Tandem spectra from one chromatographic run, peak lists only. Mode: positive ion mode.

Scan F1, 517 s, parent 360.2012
163.074 100
105.034 28
164.078 12
106.036 5
149.019 5
211.132 5
314.843 5
107.036 5
123.936 5
91.060 4

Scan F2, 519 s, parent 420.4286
403.376 100
151.096 65
404.382 35
133.086 27
253.291 10
152.103 9
341.337 9
107.071 9
155.178 9
169.190 8

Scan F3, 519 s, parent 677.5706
365.139 100
337.105 63
663.452 50
495.271 33
664.467 27
383.139 26
622.554 22
107.927 21
339.120 21
674.496 20

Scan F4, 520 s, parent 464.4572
447.404 100
448.405 28
195.122 21
341.341 11
421.371 10
297.313 9
177.113 9
196.128 7
178.114 6
462.379 5

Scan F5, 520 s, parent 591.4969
588.912 100
583.447 86
588.414 74
587.911 60
582.951 59
173.153 53
583.950 53
589.410 44
589.473 44
579.398 37

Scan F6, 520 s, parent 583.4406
580.428 100
579.927 85
580.929 66
581.430 26
571.413 16
571.913 16
173.153 15
572.414 11
214.155 10
243.176 8

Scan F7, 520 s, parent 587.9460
583.455 100
579.403 97
584.417 96
173.155 93
580.401 85
579.902 83
582.953 73
580.906 65
231.193 58
586.431 48

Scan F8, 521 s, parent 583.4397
580.428 100
579.926 71
580.929 62
581.430 30
173.153 13
571.913 12
571.413 10
572.415 10
214.156 9
272.196 7

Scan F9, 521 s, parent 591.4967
582.950 100
588.914 97
583.449 73
588.411 73
587.910 62
589.399 50
580.395 40
173.154 40
272.202 34
115.109 32

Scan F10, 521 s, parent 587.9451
582.952 100
173.152 88
579.398 69
584.414 55
579.904 38
581.918 33
322.262 32
580.404 30
586.094 27
309.211 27

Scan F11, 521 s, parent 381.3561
107.968 100
209.137 95
209.051 91

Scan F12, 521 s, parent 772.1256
173.152 100
115.113 51
233.173 36
298.740 36
231.197 34
269.716 34
214.156 33
117.090 32
232.199 27
381.336 25

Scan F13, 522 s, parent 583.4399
580.427 100
580.928 62
579.925 57
581.431 19
571.913 11
173.154 9
571.411 9
572.416 7
581.932 7
214.155 6

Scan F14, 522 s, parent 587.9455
579.397 100
173.154 69
584.407 46
582.949 46
251.161 40
579.900 38
583.453 32
580.407 32
583.914 29
568.938 24

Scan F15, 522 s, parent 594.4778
591.463 100
591.966 91
592.466 48
227.199 27
590.890 23
591.393 21
592.965 14
591.887 12
173.152 11
583.452 11

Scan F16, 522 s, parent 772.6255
231.194 100
173.154 96
298.741 78
115.111 78
356.780 62
233.177 54
385.803 43
289.236 35
291.218 35
117.092 32

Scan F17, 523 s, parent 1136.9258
173.152 100
117.091 64
115.112 57
231.195 54
289.236 46
174.159 34
405.318 28
1120.837 23
582.396 19
1119.834 19

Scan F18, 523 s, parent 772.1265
173.153 100
231.194 54
115.112 39
117.090 37
233.177 36
269.722 26
291.217 26
347.281 23
365.787 22
175.132 22

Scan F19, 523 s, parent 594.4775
591.463 100
591.964 65
592.469 34
227.200 23
582.944 20
590.890 16
591.899 14
231.191 14
592.970 13
591.391 12

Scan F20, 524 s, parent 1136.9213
173.153 100
117.091 59
115.112 41
347.275 41
231.192 34
1120.850 28
1119.828 26
587.673 23
175.149 21
269.186 21

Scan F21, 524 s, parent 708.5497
663.455 100
439.202 98
327.077 61
383.141 57
365.135 46
664.457 46
495.270 37
328.075 26
366.138 22
440.207 21

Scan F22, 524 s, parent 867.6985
231.197 100
173.153 95
115.111 89
233.175 68
175.129 47
349.270 41
117.091 39
232.197 36
291.211 36
369.780 29

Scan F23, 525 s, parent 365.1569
135.113 100
107.962 95
363.180 81
243.094 67

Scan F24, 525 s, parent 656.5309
157.122 100
648.984 98
647.978 78
233.176 74
139.148 54
623.487 52
255.155 50
432.743 50
372.242 48
141.116 46

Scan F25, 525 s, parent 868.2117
173.154 100
115.113 85
117.090 72
231.196 45
175.130 28
866.652 28
232.203 25
582.407 22
785.561 22
864.436 22

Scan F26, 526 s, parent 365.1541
121.084 100
121.101 92
192.946 92
363.180 92
112.091 88
129.990 88
357.166 88
173.155 85
199.971 85
261.115 81

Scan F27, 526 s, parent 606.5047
597.955 100
598.456 94
598.959 88
365.144 52
173.154 49
269.720 46
118.097 35
505.347 34
99.080 31
232.204 31

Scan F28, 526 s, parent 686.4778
665.444 100
525.028 63
526.268 63
653.492 63
145.123 58
139.108 55
317.891 55
419.369 55
461.361 55
249.072 53

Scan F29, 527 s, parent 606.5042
597.952 100
598.455 89
173.155 43
600.432 37
598.962 30
269.719 29
298.740 26
117.090 25
327.760 21
115.110 20

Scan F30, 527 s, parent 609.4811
606.467 100
606.969 95
607.468 74
598.460 39
597.953 32
598.953 28
607.974 22
173.154 21
117.091 18
115.112 13

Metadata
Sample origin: Homo sapiens
Acquired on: maXis
Material: skin swab
Study: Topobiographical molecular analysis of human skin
